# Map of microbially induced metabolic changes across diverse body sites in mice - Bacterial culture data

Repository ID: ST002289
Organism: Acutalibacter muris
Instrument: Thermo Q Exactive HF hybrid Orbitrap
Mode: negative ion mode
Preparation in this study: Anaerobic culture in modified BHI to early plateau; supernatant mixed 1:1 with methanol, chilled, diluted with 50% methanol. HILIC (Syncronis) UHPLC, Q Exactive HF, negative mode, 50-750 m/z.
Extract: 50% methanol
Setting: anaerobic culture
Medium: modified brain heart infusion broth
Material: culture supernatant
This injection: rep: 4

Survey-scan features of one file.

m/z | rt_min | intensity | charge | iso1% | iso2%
162.838 | 5.52 | 1.1e5 | - | - | -
351.092 | 5.52 | 7.2e4 | 1 | 13 | -
369.176 | 5.52 | 2.7e4 | - | - | -
290.102 | 5.52 | 1.4e4 | - | - | -
183.847 | 5.53 | 3.7e4 | - | - | -
225.087 | 5.53 | 3.5e4 | - | - | -
164.835 | 5.53 | 2.9e4 | - | - | -
185.844 | 5.53 | 2.3e4 | - | - | -
139.984 | 5.54 | 5.2e4 | - | - | -
222.043 | 5.54 | 3.5e4 | - | - | -
260.022 | 5.54 | 1.7e4 | - | - | -
271.129 | 5.54 | 1.6e4 | - | - | -
86.993 | 5.55 | 1.1e5 | - | - | -
87.023 | 5.55 | 7.6e4 | - | - | -
287.123 | 5.55 | 6.2e4 | 1 | 15 | -
199.021 | 5.55 | 6.1e4 | - | - | -
309.069 | 5.55 | 5.2e4 | 1 | 14 | -
190.949 | 5.55 | 3.0e4 | - | - | -
270.145 | 5.55 | 2.8e4 | - | - | -
393.102 | 5.55 | 1.5e4 | - | - | -
287.087 | 5.55 | 1.4e4 | - | - | -
174.040 | 5.56 | 5.4e4 | - | - | -
423.233 | 5.56 | 3.1e4 | - | - | -
311.157 | 5.56 | 3.0e4 | - | - | -
388.171 | 5.56 | 2.0e4 | - | - | -
87.001 | 5.56 | 2.0e4 | - | - | -
366.090 | 5.56 | 1.8e4 | - | - | -
566.281 | 5.56 | 1.7e4 | - | - | -
385.150 | 5.56 | 1.6e4 | - | - | -
311.048 | 5.56 | 1.6e4 | - | - | -
279.147 | 5.56 | 1.5e4 | - | - | -
324.080 | 5.56 | 1.4e4 | - | - | -
230.959 | 5.56 | 1.3e4 | - | - | -
138.019 | 5.56 | 1.1e4 | - | - | -
83.025 | 5.57 | 4.4e4 | - | - | -
196.072 | 5.57 | 4.4e4 | - | - | -
353.168 | 5.57 | 4.4e4 | - | - | -
331.186 | 5.57 | 2.8e4 | - | - | -
503.212 | 5.57 | 2.7e4 | - | - | -
328.186 | 5.57 | 2.1e4 | - | - | -
386.155 | 5.57 | 1.8e4 | - | - | -
526.232 | 5.57 | 1.7e4 | - | - | -
299.098 | 5.57 | 1.4e4 | - | - | -
192.944 | 5.57 | 1.2e4 | - | - | -
188.933 | 5.59 | 1.9e4 | - | - | -
194.996 | 5.59 | 1.3e4 | - | - | -
105.019 | 5.60 | 9.1e4 | - | - | -
250.059 | 5.60 | 2.8e4 | - | - | -
441.233 | 5.60 | 2.0e4 | - | - | -
238.032 | 5.60 | 1.9e4 | - | - | -
269.075 | 5.60 | 1.2e4 | - | - | -
342.238 | 5.61 | 1.2e5 | 1 | 19 | -
127.001 | 5.61 | 1.0e5 | - | - | -
163.060 | 5.61 | 7.7e4 | - | - | -
320.074 | 5.61 | 4.8e4 | - | - | -
278.944 | 5.61 | 4.5e4 | - | - | -
236.934 | 5.61 | 3.7e4 | - | - | -
285.081 | 5.61 | 2.5e4 | - | - | -
146.959 | 5.61 | 2.3e4 | - | - | -
110.035 | 5.61 | 1.4e4 | - | - | -
275.951 | 5.61 | 1.4e4 | - | - | -
190.887 | 5.61 | 1.4e4 | - | - | -
430.254 | 5.61 | 1.3e4 | - | - | -
255.134 | 5.61 | 1.2e4 | - | - | -
276.948 | 5.62 | 1.1e5 | - | - | -
316.958 | 5.62 | 4.5e4 | - | - | -
146.964 | 5.62 | 4.0e4 | - | - | -
320.954 | 5.62 | 2.0e4 | - | - | -
386.946 | 5.62 | 1.6e4 | - | - | -
159.866 | 5.62 | 1.4e4 | - | - | -
215.016 | 5.62 | 1.3e4 | - | - | -
329.134 | 5.62 | 1.2e4 | - | - | -
392.142 | 5.63 | 4.3e4 | - | - | -
82.946 | 5.63 | 1.9e4 | - | - | -
308.995 | 5.63 | 1.3e4 | - | - | -
232.959 | 5.63 | 1.2e4 | - | - | -
318.959 | 5.64 | 4.4e4 | - | - | -
259.092 | 5.64 | 4.1e4 | - | - | -
87.015 | 5.64 | 2.3e4 | - | - | -
188.933 | 5.64 | 2.1e4 | - | - | -
306.998 | 5.64 | 2.1e4 | - | - | -
130.929 | 5.64 | 1.5e4 | - | - | -
84.943 | 5.64 | 1.5e4 | - | - | -
87.014 | 5.65 | 3.1e4 | - | - | -
374.110 | 5.65 | 2.4e4 | - | - | -
372.139 | 5.65 | 2.2e4 | - | - | -
112.040 | 5.65 | 1.7e4 | - | - | -
344.936 | 5.65 | 1.5e4 | - | - | -
394.121 | 5.65 | 1.3e4 | - | - | -
295.923 | 5.65 | 1.2e4 | - | - | -
342.165 | 5.66 | 1.1e5 | 1 | 15 | -
234.938 | 5.66 | 1.0e5 | - | - | -
190.017 | 5.66 | 7.0e4 | - | - | -
264.993 | 5.66 | 6.9e4 | - | - | -
227.936 | 5.66 | 6.8e4 | - | - | -
307.003 | 5.66 | 6.1e4 | - | - | -
291.097 | 5.66 | 5.6e4 | 1 | 12 | -
373.117 | 5.66 | 4.8e4 | - | - | -
440.101 | 5.66 | 3.9e4 | - | - | -
155.999 | 5.66 | 3.3e4 | - | - | -
